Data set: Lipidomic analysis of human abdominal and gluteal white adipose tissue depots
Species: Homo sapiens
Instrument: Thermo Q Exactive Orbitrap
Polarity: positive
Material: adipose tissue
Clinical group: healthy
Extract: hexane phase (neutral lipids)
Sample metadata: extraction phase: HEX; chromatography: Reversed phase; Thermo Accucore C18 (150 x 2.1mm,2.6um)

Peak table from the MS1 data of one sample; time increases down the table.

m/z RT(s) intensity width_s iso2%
408.9197 703 4.8e4 40 -
548.8292 703 4.6e4 30 -
463.8789 703 4.5e4 32 -
582.5942 706 1.5e6 16 8
575.4919 706 3.7e5 14 -
568.5785 706 1.7e5 14 -
414.1834 706 8.2e4 314 -
400.1820 706 7.3e4 155 -
282.2798 706 7.0e4 33 -
522.8539 706 6.4e4 81 -
479.1072 706 5.7e4 65 -
614.8194 706 5.6e4 51 -
631.8097 706 5.2e4 22 -
344.8661 706 4.7e4 38 -
470.8531 706 4.7e4 27 -
511.8208 706 4.3e4 11 -
564.3597 706 4.2e4 22 -
532.5312 709 5.7e4 16 -
274.2743 709 4.9e4 46 -
316.1546 709 4.7e4 16 -
426.8422 711 9.0e4 158 -
497.4250 711 6.1e4 78 -
491.3749 711 5.2e4 65 -
670.5615 714 1.2e5 27 -
443.8329 714 6.0e4 81 -
285.2984 714 5.9e4 150 -
318.8909 714 4.9e4 59 -
1146.3284 717 4.1e5 11 97
660.5575 717 3.4e5 19 -
665.5126 717 2.1e5 19 -
675.5171 717 1.1e5 30 -
409.2722 717 6.7e4 142 -
402.3582 717 5.6e4 73 -
507.8601 717 4.3e4 35 -
631.4713 720 4.5e5 11 -
634.5413 720 2.9e5 14 -
676.5299 720 2.2e5 11 -
639.4970 720 2.2e5 11 -
638.5717 720 1.3e5 11 -
483.8431 720 7.2e4 145 -
536.3904 720 5.1e4 24 -
352.1031 720 4.9e4 65 -
558.4024 720 4.9e4 57 -
306.2429 720 4.4e4 65 -
605.4548 722 6.7e5 13 -
710.4738 722 6.1e5 13 -
744.1704 722 3.3e5 16 54
623.3684 722 2.9e5 11 -
633.4891 722 2.6e5 13 -
657.4679 722 2.3e5 11 -
311.2579 722 2.2e5 16 -
549.4882 722 2.0e5 13 -
628.5318 722 1.7e5 11 -
285.2427 722 1.5e5 16 -
567.4989 722 8.5e4 11 -
520.3336 722 5.2e4 67 -
558.5102 725 4.8e5 13 -
579.4410 725 2.3e5 11 -
696.6502 725 9.8e4 16 -
696.5765 725 8.8e4 19 -
674.4584 725 7.6e4 21 -
265.2166 725 6.0e4 156 -
407.2840 728 1.4e5 228 -
682.3641 728 7.1e4 118 -
408.2305 730 8.8e4 306 -
728.6061 730 8.3e4 19 -
623.4534 730 7.5e4 112 -
657.4867 733 1.1e6 11 -
664.5883 733 5.6e5 11 -
601.5225 733 3.9e5 21 -
685.5198 733 3.7e5 11 -
339.2895 733 3.3e5 24 -
680.5630 733 2.3e5 11 -
619.5303 733 1.8e5 11 -
700.5743 733 1.6e5 43 -
261.0928 733 6.2e4 77 -
436.3428 736 1.1e6 384 5
406.2806 736 6.0e5 290 -
337.2738 736 4.7e5 13 -
564.4995 736 3.6e5 13 -
569.4552 736 2.0e5 13 -
592.5294 736 1.6e5 11 -
416.3740 736 1.5e5 376 -
684.5801 736 1.3e5 45 -
689.5325 736 1.2e5 45 -
359.2050 736 7.4e4 150 -
535.4010 736 7.0e4 142 -
502.3745 736 6.5e4 113 -
313.2372 736 5.8e4 27 -
252.0505 736 5.4e4 86 -
453.3437 736 5.4e4 21 -
330.0088 736 5.1e4 89 -
514.3768 736 5.1e4 21 -
541.4512 736 4.6e4 45 -
631.4701 738 1.5e6 11 -
313.2739 738 6.5e5 16 -
659.5049 738 5.9e5 11 -
575.5041 738 5.0e5 13 -
605.4764 738 4.3e5 24 -
683.4844 738 3.1e5 11 -
654.5453 738 2.4e5 19 -
574.5414 738 1.8e5 13 -
628.5521 738 1.4e5 43 -
621.4500 738 1.3e5 27 -
450.3584 738 6.8e4 80 -
328.3213 738 6.5e4 153 -
363.2530 738 5.8e4 16 -
260.9323 738 5.3e4 66 -
504.3213 738 5.2e4 29 -
600.5209 741 6.5e5 29 -
524.5412 741 2.3e5 11 -
374.0634 741 6.2e4 156 -
255.1595 741 5.4e4 53 -
770.8520 741 5.2e4 27 -
934.8093 744 2.3e5 13 -
671.4868 744 2.3e5 11 -
939.7633 744 2.0e5 13 -
457.2733 744 6.2e4 164 -
356.3890 744 4.5e4 24 -
393.2988 746 4.9e5 180 -
550.5568 746 3.4e5 13 -
427.2461 746 5.0e4 56 -
616.4610 746 4.7e4 32 -
291.8719 746 4.6e4 19 -
545.5093 749 3.0e5 11 -
662.5731 749 2.1e5 13 -
577.4814 749 1.5e5 13 -
667.5296 749 1.2e5 16 -
908.7928 749 1.1e5 11 -
601.4744 749 1.1e5 16 -
372.0664 749 6.9e4 150 -
346.0097 749 5.6e4 158 -
322.1865 749 4.6e4 24 -
626.5365 752 8.3e5 32 -
631.4922 752 5.2e5 29 -
538.5204 752 1.4e5 11 -
647.4653 752 1.3e5 35 -
654.5683 752 1.3e5 35 -
350.9877 752 4.8e4 19 -
730.5233 752 4.2e4 13 -
551.5548 754 2.2e5 21 -
573.5335 754 1.6e5 11 -
479.2624 754 8.0e4 158 -
375.8446 757 6.2e4 56 -
417.8033 757 6.1e4 113 -
529.4626 760 4.0e5 13 -
597.4864 760 3.8e5 13 -
624.5573 760 2.5e5 13 -
520.3338 760 5.0e4 16 -
922.2922 762 4.5e5 13 77
769.5961 762 2.0e5 37 -
629.5128 762 1.9e5 16 -
605.5856 762 1.5e5 11 -
766.6521 762 6.3e4 24 -
253.1803 762 5.0e4 19 -
652.5522 765 8.1e5 13 -
657.5079 765 5.2e5 13 -
603.4970 765 3.9e5 13 -
738.6252 765 2.9e5 24 -
568.4284 765 2.8e5 13 -
598.5415 765 2.8e5 13 -
743.5806 765 2.5e5 24 -
673.4816 765 1.5e5 19 -
609.5941 765 1.3e5 13 -
680.5822 765 1.2e5 19 -
644.4951 765 8.8e4 150 -
684.5254 765 8.2e4 19 -
759.5532 765 6.0e4 13 -
712.6095 768 1.7e5 27 -
566.5519 768 1.2e5 11 -
417.3461 768 9.0e4 172 -
505.8922 768 4.7e4 21 -
644.5621 770 2.5e5 13 -
795.6120 770 2.2e5 21 -
649.5178 770 1.7e5 11 -
717.5647 770 1.6e5 29 -
481.2847 770 6.6e4 66 -
700.5751 770 6.3e4 16 -
790.6564 773 3.6e5 16 22
678.5676 773 2.9e5 27 -
577.4807 773 2.1e5 11 -
454.8662 773 7.2e4 158 -
311.2218 773 6.0e4 48 -
522.8538 773 5.4e4 58 -
328.9196 773 5.1e4 53 -
414.8685 773 5.0e4 32 -
704.5830 776 3.5e5 24 -
614.5352 776 2.7e5 13 -
714.5882 776 2.6e5 16 -
619.4917 776 1.8e5 16 -
396.9073 776 7.9e4 156 -
386.8783 776 6.9e4 56 -
470.3331 776 6.2e4 126 -
554.4175 776 6.2e4 72 -
590.8411 776 6.0e4 35 -
760.8234 776 5.3e4 32 -
293.1733 776 5.0e4 35 -
682.8069 776 4.7e4 24 -
419.3524 778 1.1e6 11 -
531.4781 778 9.4e5 13 -
